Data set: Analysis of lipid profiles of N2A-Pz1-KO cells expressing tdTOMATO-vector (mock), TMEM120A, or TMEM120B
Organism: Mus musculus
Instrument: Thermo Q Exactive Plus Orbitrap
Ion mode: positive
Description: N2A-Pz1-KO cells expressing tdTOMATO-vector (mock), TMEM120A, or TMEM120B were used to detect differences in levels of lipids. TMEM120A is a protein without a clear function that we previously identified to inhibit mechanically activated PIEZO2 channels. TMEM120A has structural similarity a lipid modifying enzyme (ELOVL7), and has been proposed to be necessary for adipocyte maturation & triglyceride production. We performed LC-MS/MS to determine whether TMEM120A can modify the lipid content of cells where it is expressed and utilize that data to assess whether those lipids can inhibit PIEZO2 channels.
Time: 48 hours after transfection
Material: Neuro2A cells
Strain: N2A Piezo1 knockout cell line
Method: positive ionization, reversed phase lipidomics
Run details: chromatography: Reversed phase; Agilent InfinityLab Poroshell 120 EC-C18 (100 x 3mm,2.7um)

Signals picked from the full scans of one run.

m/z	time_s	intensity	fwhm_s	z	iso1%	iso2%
537.5238	1017	1.2e6	14	1	38	-
864.8007	1018	1.5e6	13	1	63	-
836.8039	1018	1.4e6	27	-	-	-
878.8518	1018	1.3e6	13	1	60	-
785.7688	1018	4.5e5	11	-	-	-
909.8087	1018	3.9e5	13	-	-	-
938.8371	1018	3.8e5	16	-	-	-
869.7558	1018	1.7e5	12	-	-	-
892.8681	1019	1.2e6	13	1	62	23
563.5394	1019	7.4e5	13	1	43	-
858.7899	1019	5.3e5	13	1	75	-
791.7479	1020	6.3e5	13	1	59	22
718.6491	1021	1.2e6	11	1	57	20
614.5865	1021	2.7e5	8	1	47	-
890.8162	1022	1.2e6	13	1	60	-
929.8350	1022	7.3e5	17	-	-	-
619.5419	1022	6.0e5	10	1	43	-
535.5082	1022	5.2e5	13	1	33	-
880.8591	1022	2.7e5	9	-	-	-
673.5913	1022	2.5e5	10	1	57	-
1313.1864	1022	1.9e5	7	1	74	-
839.7453	1022	9.7e5	12	1	62	-
668.6340	1022	5.6e5	6	1	48	-
904.8673	1022	5.2e5	13	1	66	-
918.8835	1022	5.2e5	13	1	53	-
704.6332	1022	2.2e5	9	-	-	-
1238.1589	1022	1.6e5	5	-	-	-
1318.1418	1022	1.6e5	8	1	106	-
884.8058	1023	9.0e5	12	1	62	-
716.6339	1023	6.0e5	14	1	56	-
369.3390	1023	2.8e5	17	-	-	-
817.7632	1023	2.2e5	10	1	65	-
928.8318	1024	1.1e6	18	-	-	-
1263.1712	1024	2.3e5	8	1	96	40
640.6596	1025	3.1e5	11	1	57	-
866.7645	1025	1.6e5	17	-	-	-
922.8789	1026	6.8e5	11	1	57	20
910.8211	1027	6.5e5	24	1	65	-
936.8947	1027	5.9e5	11	1	70	28
916.8317	1027	5.1e5	16	1	63	-
